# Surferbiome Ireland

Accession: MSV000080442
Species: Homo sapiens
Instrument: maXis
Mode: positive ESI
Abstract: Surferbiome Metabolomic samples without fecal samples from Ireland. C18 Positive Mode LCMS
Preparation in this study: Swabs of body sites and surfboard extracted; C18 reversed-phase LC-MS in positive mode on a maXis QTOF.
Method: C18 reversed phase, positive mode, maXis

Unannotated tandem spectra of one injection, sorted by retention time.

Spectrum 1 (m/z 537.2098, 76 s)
#m/z	relative abundance (%)
178.015	9
185.119	11
223.096	14
225.107	9
246.071	10
337.102	100
338.106	15
365.135	11
418.085	9
445.076	9

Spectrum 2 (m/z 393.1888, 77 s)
#m/z	relative abundance (%)
114.092	14
143.112	14
149.033	15
183.098	27
233.079	100
234.080	40
258.172	15
297.026	18
333.176	13
377.325	13

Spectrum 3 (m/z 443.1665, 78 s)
#m/z	relative abundance (%)
129.104	24
129.124	26
132.100	30
227.067	27
233.078	100
239.084	26
266.140	28
283.117	27
284.114	25
285.071	25

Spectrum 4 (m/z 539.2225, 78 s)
#m/z	relative abundance (%)
149.060	13
151.076	13
225.112	30
226.998	12
253.090	13
337.105	100
338.110	36
377.095	14
437.211	13
533.639	14

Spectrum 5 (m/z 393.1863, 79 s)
#m/z	relative abundance (%)
181.084	22
183.101	22
222.137	15
223.110	15
225.151	15
233.078	100
234.086	19
261.110	13
265.097	15
315.136	14

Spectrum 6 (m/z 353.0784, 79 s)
#m/z	relative abundance (%)
101.061	52
114.085	57
167.107	47
191.063	100
199.026	50
201.010	49
209.028	44
301.010	48
322.083	57
351.229	49

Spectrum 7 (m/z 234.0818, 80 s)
#m/z	relative abundance (%)
95.046	38
100.114	33
111.044	37
125.097	33
160.987	33
163.085	46
181.121	33
199.099	67
200.104	38
234.079	100

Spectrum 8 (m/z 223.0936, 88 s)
#m/z	relative abundance (%)
147.083	13
177.086	12
178.130	21
180.977	16
191.075	12
206.087	13
207.142	19
208.106	9
215.037	16
223.092	100

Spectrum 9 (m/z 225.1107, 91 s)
#m/z	relative abundance (%)
95.048	29
97.104	32
122.039	32
157.191	30
169.120	29
191.104	41
202.069	27
207.058	29
207.135	27
225.110	100

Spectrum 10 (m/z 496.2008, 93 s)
#m/z	relative abundance (%)
143.109	9
167.069	15
185.080	20
197.084	14
257.077	9
283.155	17
337.104	100
338.107	30
416.132	10
478.209	10

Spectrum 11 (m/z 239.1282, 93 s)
#m/z	relative abundance (%)
84.082	10
98.105	11
105.035	14
117.089	22
163.075	100
164.081	10
181.084	13
215.022	9
218.094	11
221.089	10

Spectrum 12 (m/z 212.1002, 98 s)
#m/z	relative abundance (%)
95.048	8
105.032	46
106.038	7
107.086	6
149.060	100
150.063	20
153.091	5
167.069	8
191.081	5
195.122	5

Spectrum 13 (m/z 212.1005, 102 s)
#m/z	relative abundance (%)
93.072	6
105.034	46
106.036	10
125.059	6
149.060	100
153.088	5
155.065	6
175.114	6
181.081	6
193.087	6

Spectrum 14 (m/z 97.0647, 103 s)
#m/z	relative abundance (%)
88.020	47
97.066	100

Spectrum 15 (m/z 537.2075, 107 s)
#m/z	relative abundance (%)
209.065	8
223.092	11
224.802	10
225.109	27
230.247	9
337.104	100
338.113	15
363.027	8
365.137	20
366.142	9

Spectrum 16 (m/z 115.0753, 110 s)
#m/z	relative abundance (%)
97.061	65
115.076	100

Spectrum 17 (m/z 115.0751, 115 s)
#m/z	relative abundance (%)
97.064	32
115.075	100

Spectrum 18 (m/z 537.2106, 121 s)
#m/z	relative abundance (%)
153.054	7
223.096	9
224.092	7
225.109	23
240.062	6
283.151	8
333.935	6
337.105	100
338.107	23
340.113	10

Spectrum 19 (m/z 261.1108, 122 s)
#m/z	relative abundance (%)
123.078	34
153.091	29
167.105	30
185.060	23
199.093	23
221.081	33
226.155	29
227.131	24
245.139	30
261.113	100

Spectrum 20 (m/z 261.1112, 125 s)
#m/z	relative abundance (%)
91.056	57
109.028	48
143.109	49
151.112	50
179.111	49
201.075	50
207.110	67
209.115	93
243.126	85
245.140	100

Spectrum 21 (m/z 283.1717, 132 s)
#m/z	relative abundance (%)
93.068	45
109.104	47
133.088	53
206.104	44
209.115	89
237.185	53
255.076	48
264.095	49
265.148	56
267.164	100

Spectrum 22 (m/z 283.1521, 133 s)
#m/z	relative abundance (%)
97.065	30
99.050	28
129.052	28
159.086	28
189.121	28
203.064	28
205.118	31
247.133	35
267.154	34
283.156	100

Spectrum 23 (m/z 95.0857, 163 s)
#m/z	relative abundance (%)
94.062	24
95.048	29
95.085	100

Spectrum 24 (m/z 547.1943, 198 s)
#m/z	relative abundance (%)
181.050	25
185.083	6
199.062	7
233.081	15
335.183	8
337.106	100
338.109	24
339.111	5
343.104	5
439.157	4

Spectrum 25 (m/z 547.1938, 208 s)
#m/z	relative abundance (%)
147.115	6
187.109	4
233.079	17
268.096	4
335.191	4
337.104	100
338.108	33
339.113	11
361.673	4
545.190	5

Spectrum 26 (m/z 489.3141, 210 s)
#m/z	relative abundance (%)
89.061	57
131.083	48
133.087	100
161.095	46
177.109	64
213.112	42
233.078	89
270.174	44
473.280	54
483.279	68

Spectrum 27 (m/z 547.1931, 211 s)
#m/z	relative abundance (%)
181.050	5
233.078	8
335.129	4
335.182	5
337.105	100
337.155	6
338.111	12
339.111	6
477.270	4
509.320	4

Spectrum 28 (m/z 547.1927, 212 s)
#m/z	relative abundance (%)
179.067	7
219.114	6
233.078	26
305.132	14
337.106	100
338.109	31
339.111	7
513.272	6
529.281	6
544.338	6

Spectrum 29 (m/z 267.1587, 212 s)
#m/z	relative abundance (%)
108.094	10
117.090	11
123.042	17
133.103	12
167.118	12
175.081	11
209.120	16
246.093	12
249.144	23
267.155	100

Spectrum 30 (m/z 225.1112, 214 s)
#m/z	relative abundance (%)
95.087	9
109.102	9
119.084	8
121.100	10
127.074	10
151.109	11
189.087	8
207.101	11
207.135	8
225.110	100

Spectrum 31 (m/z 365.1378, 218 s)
#m/z	relative abundance (%)
95.048	67
99.083	44
175.107	64
191.105	69
209.113	57
213.111	46
214.083	66
342.058	46
349.203	51
363.177	100

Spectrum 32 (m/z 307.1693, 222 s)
#m/z	relative abundance (%)
107.048	92
108.053	70
131.050	88
187.110	100
207.133	58
227.157	64
271.168	58
291.129	71
291.169	54
291.196	59

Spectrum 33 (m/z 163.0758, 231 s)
#m/z	relative abundance (%)
97.989	17
105.033	14
109.105	19
117.069	15
123.042	13
126.024	16
143.997	17
145.106	12
147.069	14
163.077	100

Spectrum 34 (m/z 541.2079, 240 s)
#m/z	relative abundance (%)
131.049	57
150.134	29
151.074	30
189.094	40
217.086	59
305.137	29
485.321	35
497.177	39
538.337	51
541.211	100

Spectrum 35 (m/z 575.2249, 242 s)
#m/z	relative abundance (%)
163.072	12
167.068	11
261.109	32
262.111	14
337.105	100
338.106	26
365.137	48
366.140	20
367.134	10
557.193	10

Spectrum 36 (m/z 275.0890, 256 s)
#m/z	relative abundance (%)
127.041	21
149.062	25
149.137	22
183.095	19
187.171	20
193.172	19
207.067	20
220.076	22
239.160	19
275.089	100

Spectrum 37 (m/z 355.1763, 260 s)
#m/z	relative abundance (%)
112.088	46
142.083	52
159.111	52
175.114	65
226.121	46
235.134	96
253.112	51
295.158	89
339.208	67
353.228	100

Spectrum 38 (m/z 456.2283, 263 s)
#m/z	relative abundance (%)
125.097	11
153.089	6
171.107	6
189.108	7
211.093	49
245.135	7
267.120	34
293.208	6
454.285	9
456.228	100

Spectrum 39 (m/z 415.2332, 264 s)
#m/z	relative abundance (%)
97.102	12
125.095	28
153.090	13
171.101	13
189.113	12
209.153	9
213.110	10
227.127	22
397.221	8
415.231	100

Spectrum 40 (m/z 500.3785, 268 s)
#m/z	relative abundance (%)
117.090	14
175.134	18
233.176	15
261.110	100
262.113	13
465.288	15
483.267	10
483.352	17
484.354	15
500.377	35

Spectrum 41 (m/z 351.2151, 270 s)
#m/z	relative abundance (%)
99.082	11
143.083	9
147.081	9
159.113	10
163.039	9
163.074	12
227.128	12
333.216	12
349.196	16
351.213	100

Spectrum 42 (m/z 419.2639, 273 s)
#m/z	relative abundance (%)
125.097	50
227.125	78
293.212	44
309.208	46
384.251	43
387.238	73
401.256	100
402.258	54
417.188	62
417.229	78

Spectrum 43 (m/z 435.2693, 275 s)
#m/z	relative abundance (%)
114.062	8
125.095	10
171.100	11
227.127	14
243.159	9
399.237	10
417.254	10
418.262	9
433.256	32
435.270	100

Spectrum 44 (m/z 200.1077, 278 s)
#m/z	relative abundance (%)
95.046	13
109.052	11
117.096	11
137.125	18
139.109	13
175.974	14
179.003	10
181.160	23
185.083	14
200.107	100

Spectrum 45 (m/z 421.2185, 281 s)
#m/z	relative abundance (%)
97.102	50
167.071	41
211.096	39
233.113	63
385.259	57
386.238	39
403.260	31
419.238	34
419.276	34
421.220	100

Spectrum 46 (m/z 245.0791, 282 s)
#m/z	relative abundance (%)
100.120	9
169.096	10
181.151	8
185.097	8
191.081	12
209.154	8
211.138	15
226.146	9
229.139	9
245.079	100

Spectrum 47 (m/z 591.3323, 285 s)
#m/z	relative abundance (%)
227.127	79
245.136	100
261.106	47
267.159	48
333.197	47
351.178	54
353.095	54
385.223	65
555.318	47
589.299	65

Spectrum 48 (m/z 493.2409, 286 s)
#m/z	relative abundance (%)
133.100	11
135.079	8
153.098	8
229.130	8
249.107	18
255.140	8
309.137	10
491.253	9
491.297	14
493.239	100

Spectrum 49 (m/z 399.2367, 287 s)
#m/z	relative abundance (%)
95.087	71
125.103	58
127.115	49
154.097	49
211.134	54
239.031	54
363.220	63
365.227	53
397.249	65
399.234	100

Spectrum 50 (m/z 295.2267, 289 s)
#m/z	relative abundance (%)
95.083	41
99.080	52
109.100	62
149.129	40
151.109	54
161.136	69
259.202	48
277.186	45
277.216	100
279.232	58

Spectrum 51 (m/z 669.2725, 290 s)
#m/z	relative abundance (%)
169.102	15
205.120	13
227.144	21
337.106	20
489.207	16
549.235	30
609.247	26
610.251	20
667.333	18
669.271	100

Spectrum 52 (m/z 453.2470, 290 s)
#m/z	relative abundance (%)
143.106	7
149.096	5
225.181	6
227.128	7
231.111	5
233.078	8
265.189	5
394.184	5
451.268	25
453.248	100

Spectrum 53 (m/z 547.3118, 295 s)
#m/z	relative abundance (%)
125.098	11
227.130	17
337.106	100
338.113	14
359.207	18
373.223	14
387.238	12
510.348	13
529.293	14
545.309	12

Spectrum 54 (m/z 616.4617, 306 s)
#m/z	relative abundance (%)
109.102	22
117.092	36
175.132	33
245.137	23
541.247	21
599.436	35
600.438	22
601.354	29
613.353	23
616.462	100

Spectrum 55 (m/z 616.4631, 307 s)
#m/z	relative abundance (%)
117.090	53
125.061	21
135.115	20
175.137	28
213.117	19
227.129	44
429.247	22
599.437	46
613.315	27
616.465	100

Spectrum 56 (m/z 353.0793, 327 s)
#m/z	relative abundance (%)
141.090	14
164.112	12
175.134	22
191.143	12
203.175	13
205.141	15
206.190	13
219.137	12
334.098	12
353.078	100

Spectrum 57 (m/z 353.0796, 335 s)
#m/z	relative abundance (%)
99.041	27
113.100	32
171.793	35
198.188	30
221.155	34
281.100	31
293.209	41
337.243	35
351.211	100
353.078	44

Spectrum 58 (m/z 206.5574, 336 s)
#m/z	relative abundance (%)
83.014	25
91.979	28
105.034	100
160.988	39
178.998	35
187.049	25
194.978	28
195.051	32
196.115	29
204.053	33

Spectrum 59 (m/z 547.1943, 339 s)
#m/z	relative abundance (%)
233.076	13
261.102	5
337.104	100
337.241	6
338.107	13
339.108	5
369.233	4
544.330	5
545.308	8
545.334	11

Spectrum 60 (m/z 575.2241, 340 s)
#m/z	relative abundance (%)
227.129	14
245.140	6
261.109	31
262.113	6
337.106	100
337.238	7
338.107	15
365.135	9
387.240	6
573.330	4
